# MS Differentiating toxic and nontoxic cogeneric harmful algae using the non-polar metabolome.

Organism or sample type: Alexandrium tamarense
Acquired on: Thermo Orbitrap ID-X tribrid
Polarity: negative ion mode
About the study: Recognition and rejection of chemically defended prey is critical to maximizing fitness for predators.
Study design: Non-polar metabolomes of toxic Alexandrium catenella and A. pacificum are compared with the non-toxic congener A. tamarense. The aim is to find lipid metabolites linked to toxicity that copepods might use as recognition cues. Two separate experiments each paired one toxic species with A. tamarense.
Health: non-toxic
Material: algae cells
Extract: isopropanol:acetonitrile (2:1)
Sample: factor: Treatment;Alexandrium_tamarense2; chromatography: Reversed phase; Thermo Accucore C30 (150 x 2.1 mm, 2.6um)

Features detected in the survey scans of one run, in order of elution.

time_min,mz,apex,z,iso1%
6.15,724.539,2.4e5,1,27
6.16,723.484,2.1e5,1,37
6.16,837.625,1.5e5,1,76
6.16,961.701,1.2e5,-,-
6.16,997.582,1.2e5,-,-
6.16,745.610,1.0e5,-,-
6.17,677.545,1.8e5,-,-
6.17,173.435,1.5e5,-,-
6.17,886.580,1.3e5,-,-
6.17,1433.886,1.1e5,-,-
6.17,847.631,1.0e5,-,-
6.18,723.535,2.8e5,-,-
6.18,1576.132,2.4e5,1,104
6.18,599.529,1.8e5,1,41
6.18,1004.543,1.2e5,-,-
6.18,1798.170,1.2e5,-,-
6.19,1147.546,1.3e5,1,111
6.20,810.556,6.2e5,1,46
6.20,1125.549,5.6e5,1,90
6.20,764.566,4.5e5,1,55
6.20,707.527,4.3e5,1,38
6.20,1334.750,2.5e5,1,81
6.20,1001.543,2.5e5,1,79
6.20,690.568,1.5e5,1,54
6.20,686.549,1.4e5,-,-
6.20,1663.153,1.3e5,1,74
6.20,706.531,1.1e5,-,-
6.20,1630.095,1.0e5,1,75
6.21,1396.765,2.4e5,1,90
6.21,1023.693,1.3e5,1,70
6.21,1431.878,1.2e5,1,126
6.22,775.515,2.8e5,1,39
6.23,927.550,6.1e5,1,62
6.23,1011.715,1.6e5,1,84
6.23,1097.730,1.5e5,1,69
6.24,935.518,4.0e5,1,79
6.25,881.508,2.4e5,1,77
6.26,959.699,3.6e5,1,80
6.26,1321.329,3.0e5,1,126
6.26,1047.681,1.2e5,1,82
6.26,937.525,1.1e5,-,-
6.26,987.715,1.1e5,1,70
6.27,715.646,1.9e5,1,52
6.27,783.633,1.3e5,1,49
6.27,1954.061,1.1e5,1,129
6.27,828.657,1.1e5,1,61
6.28,996.676,2.8e5,1,82
6.29,692.340,2.2e5,1,33
6.29,771.615,1.7e5,1,49
6.30,1123.465,1.4e5,-,-
6.30,1007.483,1.2e5,-,-
6.30,815.641,1.1e5,1,70
6.31,827.514,3.0e5,1,66
6.31,1073.710,3.0e5,1,93
6.31,1945.978,2.0e5,1,127
6.31,824.534,1.8e5,-,-
6.32,1101.468,6.5e5,1,76
6.32,1656.030,6.3e5,1,122
6.32,977.462,3.6e5,1,55
6.32,1071.473,1.5e5,1,69
6.32,783.559,1.5e5,1,50
6.32,791.616,1.3e5,1,56
6.33,825.531,6.3e5,1,56
6.33,801.625,1.6e5,1,61
6.34,993.704,3.2e5,-,-
6.34,713.536,1.7e5,1,37
6.34,173.435,1.6e5,-,-
6.34,1410.069,1.1e5,1,83
6.35,756.547,4.2e5,-,-
6.35,1037.730,2.0e5,1,83
6.35,509.459,1.8e5,1,39
6.36,731.528,2.0e5,1,43
6.37,813.598,1.3e5,1,70
6.38,818.592,4.5e5,1,47
6.38,1147.746,4.3e5,1,87
6.38,931.500,3.3e5,1,60
6.38,1955.066,1.2e5,-,-
6.38,729.661,1.2e5,-,-
6.39,1281.832,5.8e5,1,71
6.39,851.641,3.1e5,1,63
6.40,1079.558,5.0e5,1,78
6.40,1191.779,1.1e5,-,-
6.41,1979.146,6.2e5,1,84
6.41,1978.144,3.0e5,-,-
6.41,1001.543,2.1e5,1,63
6.41,1125.549,2.0e5,1,86
6.41,1348.765,1.4e5,1,87
6.41,423.007,1.4e5,-,-
6.41,877.657,1.3e5,1,77
6.41,1109.821,1.1e5,-,-
6.42,1141.685,2.0e5,1,82
6.42,1254.793,1.8e5,1,72
6.42,1114.815,1.6e5,-,-
6.42,977.650,1.5e5,1,52
6.43,773.630,3.8e5,1,59
6.43,1071.715,2.5e5,1,60
6.43,1094.801,1.2e5,1,69
6.43,1069.757,1.1e5,-,-
6.44,815.626,6.1e5,1,54
6.44,725.499,6.1e5,1,46
6.44,1031.439,5.3e5,1,76
6.44,1025.586,2.5e5,1,84
6.44,724.503,1.4e5,-,-
6.44,170.833,1.4e5,-,-
6.44,935.699,1.3e5,1,55
6.44,819.672,1.2e5,-,-
6.45,1210.005,6.6e5,1,66
6.45,293.176,5.2e5,-,-
6.45,722.594,4.6e5,1,48
6.45,1407.878,4.4e5,1,82
6.45,983.540,2.9e5,1,57
6.45,1209.009,1.7e5,-,-
6.45,173.435,1.7e5,-,-
6.45,1236.004,1.7e5,1,113
6.45,987.715,1.6e5,1,65
6.45,800.649,1.5e5,-,-
6.45,843.672,1.3e5,1,76
6.45,451.039,1.3e5,-,-
6.45,673.526,1.2e5,-,-
6.46,613.504,4.6e5,1,39
6.46,719.532,4.3e5,1,43
6.46,943.688,2.8e5,-,-
6.46,1307.847,2.1e5,1,70
6.46,567.499,1.4e5,-,-
6.46,899.663,1.3e5,1,61
6.46,875.699,1.2e5,-,-
6.46,849.662,1.0e5,-,-
6.47,927.469,5.8e5,1,65
6.47,1236.021,3.6e5,1,78
6.47,1262.020,3.1e5,1,64
6.47,1455.912,3.0e5,1,104
6.47,1047.715,2.9e5,1,87
6.47,947.662,2.7e5,1,64
6.47,1520.106,1.7e5,1,71
6.47,975.683,1.5e5,1,57
6.47,1169.919,1.4e5,1,85
6.48,901.693,3.3e5,1,72
6.48,973.666,2.2e5,1,47
6.48,870.691,2.1e5,-,-
6.48,1027.665,2.0e5,1,53
6.48,930.469,1.7e5,-,-
6.48,1208.028,1.6e5,1,83
6.48,1011.715,1.3e5,1,74
6.48,467.448,1.3e5,-,-
6.48,823.646,1.3e5,-,-
6.48,750.519,1.3e5,-,-
6.48,986.703,1.2e5,-,-
6.49,248.961,3.5e5,-,-
6.49,1234.044,3.3e5,1,86
6.49,743.677,3.0e5,1,50
6.49,174.956,1.8e5,-,-
6.49,923.662,1.6e5,1,70
6.49,826.665,1.4e5,-,-
6.49,985.699,1.2e5,-,-
6.49,959.683,1.1e5,1,75
6.50,949.678,4.6e5,1,70
6.50,1001.506,4.0e5,1,81
6.50,1262.037,4.0e5,1,106
6.50,973.678,3.8e5,1,66
6.50,751.515,3.6e5,1,54
6.50,755.539,3.1e5,1,37
6.50,629.491,2.0e5,1,46
6.50,705.677,1.9e5,-,-
6.50,1045.735,1.7e5,-,-
6.50,543.504,1.6e5,-,-
6.50,1004.506,1.5e5,-,-
6.50,919.688,1.5e5,1,81
6.50,1003.712,1.5e5,1,62
6.50,481.463,1.3e5,-,-
6.50,495.479,1.2e5,-,-
6.50,1101.729,1.1e5,-,-
6.50,922.708,1.1e5,-,-
6.50,1288.036,4.1e5,1,70
6.50,869.688,3.4e5,-,-
6.50,825.640,3.3e5,1,57
6.50,994.708,2.3e5,1,68
6.50,945.704,2.2e5,1,64
6.50,745.599,2.1e5,1,64
6.50,1062.065,1.9e5,1,63
6.50,723.578,1.7e5,-,-
6.50,713.557,1.6e5,-,-
6.50,944.692,1.5e5,-,-
6.50,1148.055,1.3e5,-,-
6.50,1261.040,1.2e5,-,-
6.50,1014.690,1.1e5,-,-
6.50,1001.710,1.1e5,-,-
6.50,1042.707,1.0e5,-,-
6.51,951.709,3.3e5,1,68
6.51,665.536,1.7e5,1,53
6.51,967.689,1.7e5,1,64
6.51,955.545,1.6e5,1,82
6.51,1039.602,1.3e5,1,72
6.51,1085.644,1.1e5,-,-
6.52,809.575,4.8e5,1,49
6.52,801.662,4.2e5,1,57
6.52,791.583,3.9e5,1,60
6.52,969.704,3.2e5,1,61
6.52,799.646,2.5e5,-,-
6.52,937.699,1.8e5,1,47
6.52,808.578,1.7e5,-,-
